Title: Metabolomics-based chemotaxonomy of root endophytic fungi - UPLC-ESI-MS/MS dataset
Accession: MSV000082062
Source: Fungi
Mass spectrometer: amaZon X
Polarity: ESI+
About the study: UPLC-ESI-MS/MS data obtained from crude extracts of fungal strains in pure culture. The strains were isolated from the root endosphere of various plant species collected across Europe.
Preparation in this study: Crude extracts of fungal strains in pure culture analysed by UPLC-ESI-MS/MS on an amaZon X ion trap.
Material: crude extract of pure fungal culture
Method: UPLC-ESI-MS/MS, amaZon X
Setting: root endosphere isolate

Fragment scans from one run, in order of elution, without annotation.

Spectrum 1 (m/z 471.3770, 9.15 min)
top [50-100%]: 427.198. high [20-50%]: 327.136, 428.202. mid [5-20%]: 283.147, 328.113, 429.200.

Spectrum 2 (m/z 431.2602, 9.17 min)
top [50-100%]: 287.151, 413.160. high [20-50%]: 241.186, 305.143. mid [5-20%]: 161.115, 199.087, 269.149, 288.128, 414.138. low [0-5%]: 223.137, 259.169, 306.136.

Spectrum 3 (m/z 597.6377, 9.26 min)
top [50-100%]: 453.152. high [20-50%]: 409.155, 454.170. mid [5-20%]: 410.132, 455.154, 553.215.

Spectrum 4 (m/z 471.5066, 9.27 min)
top [50-100%]: 427.212. high [20-50%]: 327.124, 428.187, 429.197. mid [5-20%]: 283.159, 285.280, 328.123, 329.131.

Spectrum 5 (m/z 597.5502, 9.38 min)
top [50-100%]: 409.175, 453.159. high [20-50%]: 454.155. mid [5-20%]: 365.167, 410.190, 411.170, 439.158, 455.164, 511.224, 553.182, 554.204, 555.145, 578.377, 579.253. low [0-5%]: 265.092, 373.101, 471.102, 472.265.

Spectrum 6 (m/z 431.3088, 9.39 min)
top [50-100%]: 287.112. high [20-50%]: 305.118, 413.143. mid [5-20%]: 161.038, 199.146, 223.127, 241.117, 269.089, 288.119, 367.099, 414.137.

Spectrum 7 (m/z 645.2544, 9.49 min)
top [50-100%]: 425.228, 613.189. high [20-50%]: 485.196, 614.193, 643.281. mid [5-20%]: 426.214, 453.196, 454.131, 486.207, 569.265, 615.207. low [0-5%]: 427.237, 457.308.

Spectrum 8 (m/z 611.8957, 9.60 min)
top [50-100%]: 279.209. high [20-50%]: 261.188, 297.179, 593.395. mid [5-20%]: 183.110, 233.253, 243.172, 251.218, 280.237, 297.931, 425.166, 453.199, 575.445, 594.386. low [0-5%]: 177.105, 262.207, 298.212.

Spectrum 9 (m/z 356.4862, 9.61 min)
top [50-100%]: 183.120, 261.196, 279.192, 296.238. high [20-50%]: 140.100, 142.153, 182.117, 184.167, 233.253, 251.230, 278.231, 297.185, 338.276. mid [5-20%]: 121.119, 135.134, 141.087, 147.106, 149.128, 163.121, 167.109, 200.122, 234.192, 243.161, 244.113, 262.226, 280.247, 314.151, 320.252, 339.235. low [0-5%]: 131.031, 145.064, 151.191, 158.191, 321.372.

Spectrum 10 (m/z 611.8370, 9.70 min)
top [50-100%]: 279.224, 425.126, 453.188, 579.165, 593.314. high [20-50%]: 261.108, 297.153, 457.164, 467.226, 469.165, 569.155, 580.143. mid [5-20%]: 183.171, 233.289, 243.220, 283.148, 287.081, 404.168, 405.126, 409.192, 418.394, 423.349, 433.051, 435.104, 468.159, 483.981, 487.228, 495.047, 535.128, 540.238, 555.056, 575.344, 592.154, 593.422, 594.268, 595.044.

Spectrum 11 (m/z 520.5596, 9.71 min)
top [50-100%]: 184.031, 502.290. mid [5-20%]: 503.389.

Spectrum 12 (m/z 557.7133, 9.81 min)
top [50-100%]: 371.221, 539.393. high [20-50%]: 415.262, 521.445. mid [5-20%]: 201.050, 293.195, 323.180, 331.243, 339.205, 353.227, 383.355, 401.357, 409.248, 411.304, 423.307, 427.376, 429.393, 441.126, 445.263, 459.427, 473.344, 522.389, 540.402. low [0-5%]: 203.123, 215.170, 239.187, 251.204, 277.131, 279.282, 297.142, 307.294, 317.210, 419.447, 433.267, 451.319, 503.463.

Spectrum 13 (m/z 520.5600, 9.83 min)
top [50-100%]: 502.337. high [20-50%]: 184.061, 503.287.

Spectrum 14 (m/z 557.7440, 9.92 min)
top [50-100%]: 371.240. high [20-50%]: 415.248, 527.227, 556.227. mid [5-20%]: 229.107, 347.184, 383.237, 441.210, 445.175, 525.099, 539.227, 540.210. low [0-5%]: 337.173, 515.347, 521.504.

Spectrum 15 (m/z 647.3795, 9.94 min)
top [50-100%]: 613.193. high [20-50%]: 614.163, 645.288. mid [5-20%]: 425.223, 453.177, 615.188, 627.312, 628.147, 629.222, 643.239. low [0-5%]: 427.175, 610.260.

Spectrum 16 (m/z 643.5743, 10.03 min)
top [50-100%]: 611.163, 613.196. high [20-50%]: 331.119, 425.299, 428.235, 431.197, 555.223, 567.270, 579.152, 581.285, 612.119, 625.266, 626.329. mid [5-20%]: 239.084, 253.067, 271.152, 287.113, 305.056, 344.044, 383.242, 423.262, 426.117, 434.113, 455.127, 498.238, 499.160, 509.338, 511.373, 519.303, 564.182, 598.144, 599.308, 600.174, 624.051, 624.381, 627.224.

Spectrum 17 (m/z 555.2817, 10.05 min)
top [50-100%]: 409.161, 410.163, 511.215, 536.300, 537.146. high [20-50%]: 185.076, 275.099, 276.059, 291.068, 303.110, 321.241, 327.160, 351.146, 365.166, 376.080, 379.089, 387.116, 401.137, 405.089, 411.044, 428.227, 436.181, 437.253, 441.305, 445.157, 492.302, 494.868, 500.168, 509.226, 510.171, 512.308, 513.242, 514.104, 535.152, 538.127, 538.297.

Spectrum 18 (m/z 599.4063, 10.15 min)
top [50-100%]: 409.147, 411.200, 412.178, 453.180, 454.133, 552.238, 553.260, 555.307, 567.189, 580.317, 581.407, 582.361. high [20-50%]: 265.066, 277.168, 354.120, 409.989, 410.200, 413.047, 423.285, 425.254, 441.037, 442.210, 449.172, 452.218, 455.111, 457.218, 471.198, 482.147, 493.161, 511.255, 512.250, 520.309, 554.278, 569.155, 580.976. mid [5-20%]: 565.313.

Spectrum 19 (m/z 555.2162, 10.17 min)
top [50-100%]: 411.171. high [20-50%]: 412.185. mid [5-20%]: 387.188, 409.142, 493.169, 511.250. low [0-5%]: 167.025, 287.075.

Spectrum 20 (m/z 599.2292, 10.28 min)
top [50-100%]: 409.178, 410.157, 454.142, 455.092, 537.198, 555.216, 567.197, 582.330. high [20-50%]: 215.022, 229.102, 283.149, 291.127, 348.135, 363.166, 395.241, 411.225, 412.182, 418.404, 445.116, 449.267, 453.187, 458.134, 487.136, 511.233, 536.428, 538.180, 552.309, 553.062, 556.272, 557.217, 563.212, 565.554, 579.349, 580.491, 581.197, 597.166.

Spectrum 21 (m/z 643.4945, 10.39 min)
top [50-100%]: 348.115, 427.112, 446.346, 499.269, 564.345, 599.278, 613.220, 626.259. high [20-50%]: 259.150, 317.147, 349.100, 350.167, 351.075, 405.227, 425.135, 430.981, 471.173, 493.206, 501.117, 509.200, 541.211, 555.188, 561.179, 563.163, 582.466, 583.197, 596.003, 600.215, 607.117, 609.353, 611.122, 624.272, 624.547, 625.194, 625.486, 634.110.

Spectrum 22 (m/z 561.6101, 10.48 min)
top [50-100%]: 517.243. high [20-50%]: 518.259, 525.395. mid [5-20%]: 275.203, 283.115, 287.270, 293.256, 321.199, 325.170, 345.027, 363.806, 410.678, 413.358, 417.310, 421.265, 431.205, 431.468, 433.337, 445.270, 446.365, 447.416, 449.425, 511.176, 519.107, 519.307, 525.119, 526.503, 527.505, 528.055, 532.284, 543.187, 543.386, 543.678, 544.211, 544.517, 545.518.

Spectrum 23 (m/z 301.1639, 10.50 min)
top [50-100%]: 245.021. high [20-50%]: 227.173. mid [5-20%]: 166.114, 180.042, 191.022, 201.179, 228.141, 231.115, 235.959, 237.022, 244.116, 246.212, 252.866, 255.023, 257.991, 281.252, 283.157, 292.209. low [0-5%]: 170.930, 171.215, 245.959, 251.806.

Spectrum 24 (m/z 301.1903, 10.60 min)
top [50-100%]: 227.108, 245.032, 282.165. high [20-50%]: 176.042, 185.104, 232.085, 263.242, 281.218, 283.197. mid [5-20%]: 186.210, 197.147, 220.119, 237.129, 239.015, 246.053, 254.304, 255.990, 258.147, 262.843, 286.115, 292.898, 298.960.

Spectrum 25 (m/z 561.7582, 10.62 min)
top [50-100%]: 499.126, 517.189, 519.237, 543.270, 545.223. high [20-50%]: 259.008, 335.084, 401.101, 501.265, 503.270, 518.230, 528.195, 529.090, 542.196, 544.264. mid [5-20%]: 210.111, 229.068, 248.023, 265.214, 281.116, 283.154, 292.991, 298.209, 307.010, 327.132, 370.107, 375.116, 398.202, 405.171, 419.181, 431.172, 445.346, 473.295, 485.307, 525.199, 526.253.

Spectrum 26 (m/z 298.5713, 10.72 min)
top [50-100%]: 279.152. high [20-50%]: 231.240, 262.022. mid [5-20%]: 261.146, 268.292, 281.109. low [0-5%]: 252.271.

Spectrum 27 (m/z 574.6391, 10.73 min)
top [50-100%]: 378.283. high [20-50%]: 250.243, 261.163, 379.275. mid [5-20%]: 262.215, 334.293, 538.443, 539.362. low [0-5%]: 201.065, 520.301.

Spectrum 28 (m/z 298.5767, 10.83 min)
top [50-100%]: 279.159. mid [5-20%]: 183.152, 243.210, 261.205, 280.177. low [0-5%]: 125.123, 210.147.

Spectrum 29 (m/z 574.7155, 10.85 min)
top [50-100%]: 378.290. high [20-50%]: 250.220, 261.127, 379.275. mid [5-20%]: 262.174, 334.358, 405.204, 538.375, 556.371. low [0-5%]: 259.084, 287.224, 289.180, 520.341, 539.387, 556.532.

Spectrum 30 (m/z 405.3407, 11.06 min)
top [50-100%]: 373.112. high [20-50%]: 374.172. mid [5-20%]: 163.996, 174.052, 283.263, 284.238, 287.100, 289.169, 301.337, 329.215, 333.109, 359.284, 386.259, 387.265. low [0-5%]: 173.011, 226.029, 236.061, 269.246, 313.097, 341.107, 341.355, 342.272, 368.259, 375.268.
